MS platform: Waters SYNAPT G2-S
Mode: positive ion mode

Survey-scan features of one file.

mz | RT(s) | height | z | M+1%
766.535 | 23 | 7.6e4 | 1 | 50
149.024 | 23 | 6.1e4 | - | -
792.549 | 23 | 5.9e4 | 1 | 60
776.557 | 23 | 5.4e4 | 1 | 57
704.521 | 23 | 5.4e4 | 1 | 55
419.315 | 23 | 5.3e4 | 1 | 30
778.573 | 23 | 4.4e4 | 1 | 61
163.039 | 23 | 3.7e4 | - | -
754.573 | 23 | 3.4e4 | 1 | 42
338.342 | 23 | 3.2e4 | - | -
617.511 | 23 | 3.2e4 | 1 | 42
577.517 | 23 | 3.1e4 | 1 | 41
469.328 | 23 | 3.1e4 | 1 | 34
603.533 | 23 | 2.8e4 | 1 | 46
433.330 | 23 | 2.5e4 | - | -
772.524 | 23 | 2.5e4 | 1 | 48
860.612 | 23 | 2.5e4 | 1 | 54
814.572 | 23 | 2.3e4 | 1 | 76
275.164 | 23 | 2.0e4 | - | -
728.519 | 23 | 1.9e4 | - | -
405.298 | 23 | 1.8e4 | - | -
882.596 | 23 | 1.8e4 | 1 | 54
691.510 | 23 | 1.6e4 | - | -
690.506 | 23 | 1.6e4 | - | -
659.481 | 23 | 1.6e4 | - | -
549.486 | 23 | 1.6e4 | - | -
651.531 | 23 | 1.5e4 | - | -
643.526 | 23 | 1.5e4 | - | -
678.506 | 23 | 1.5e4 | - | -
862.628 | 23 | 1.5e4 | - | -
637.467 | 23 | 1.4e4 | - | -
627.533 | 23 | 1.4e4 | - | -
818.560 | 23 | 1.4e4 | - | -
551.502 | 23 | 1.4e4 | - | -
822.595 | 23 | 1.4e4 | - | -
447.347 | 23 | 1.4e4 | - | -
690.542 | 23 | 1.4e4 | - | -
681.493 | 23 | 1.4e4 | - | -
796.524 | 23 | 1.4e4 | - | -
127.148 | 23 | 1.3e4 | - | -
605.547 | 23 | 1.2e4 | - | -
649.515 | 23 | 1.2e4 | - | -
367.194 | 23 | 1.1e4 | - | -
615.455 | 23 | 1.1e4 | - | -
593.440 | 23 | 1.1e4 | - | -
611.539 | 23 | 1.1e4 | - | -
268.104 | 23 | 1.1e4 | - | -
738.543 | 23 | 1.0e4 | - | -
775.386 | 23 | 9.4e3 | - | -
629.548 | 23 | 9.1e3 | - | -
482.404 | 23 | 9.0e3 | - | -
760.583 | 24 | 2.1e6 | 1 | 43
786.599 | 24 | 1.4e6 | 1 | 45
758.568 | 24 | 8.5e5 | 1 | 44
732.553 | 24 | 7.8e5 | 1 | 43
808.583 | 24 | 4.9e5 | 1 | 48
784.583 | 24 | 4.1e5 | 1 | 44
782.567 | 24 | 4.0e5 | 1 | 46
550.628 | 24 | 3.9e5 | 1 | 41
794.603 | 24 | 3.7e5 | 1 | 45
768.588 | 24 | 3.5e5 | 1 | 45
792.588 | 24 | 3.1e5 | 1 | 48
746.603 | 24 | 2.9e5 | 1 | 44
806.568 | 24 | 2.8e5 | 1 | 49
810.597 | 24 | 2.5e5 | 1 | 42
832.583 | 24 | 2.4e5 | 1 | 51
718.573 | 24 | 1.9e5 | 1 | 43
834.597 | 24 | 1.8e5 | 1 | 49
750.541 | 24 | 1.7e5 | 1 | 48
780.552 | 24 | 1.5e5 | 1 | 49
184.074 | 24 | 1.5e5 | - | -
668.617 | 24 | 1.3e5 | 1 | 45
770.601 | 24 | 1.3e5 | 1 | 36
706.537 | 24 | 1.1e5 | 1 | 47
818.603 | 24 | 1.1e5 | 1 | 53
766.573 | 24 | 1.1e5 | 1 | 49
772.584 | 24 | 1.0e5 | 1 | 49
820.618 | 24 | 1.0e5 | 1 | 49
744.589 | 24 | 9.9e4 | 1 | 46
720.587 | 24 | 9.2e4 | 1 | 38
812.612 | 24 | 9.0e4 | 1 | 44
730.537 | 24 | 8.8e4 | 1 | 50
754.536 | 24 | 8.5e4 | 1 | 46
756.551 | 24 | 8.4e4 | 1 | 45
663.453 | 24 | 8.2e4 | 1 | 49
830.566 | 24 | 7.6e4 | 1 | 63
814.629 | 24 | 7.1e4 | 1 | 52
804.551 | 24 | 6.8e4 | 1 | 57
726.540 | 24 | 6.3e4 | 1 | 46
694.633 | 24 | 6.3e4 | 1 | 48
854.567 | 24 | 6.0e4 | 1 | 58
856.581 | 24 | 5.9e4 | 1 | 57
685.435 | 24 | 5.9e4 | 1 | 52
774.599 | 24 | 5.9e4 | 1 | 49
718.536 | 24 | 5.9e4 | 1 | 58
772.622 | 24 | 5.4e4 | 1 | 50
790.573 | 24 | 5.4e4 | 1 | 57
640.586 | 24 | 4.6e4 | 1 | 47
790.535 | 24 | 4.6e4 | 1 | 54
666.602 | 24 | 4.6e4 | 1 | 49
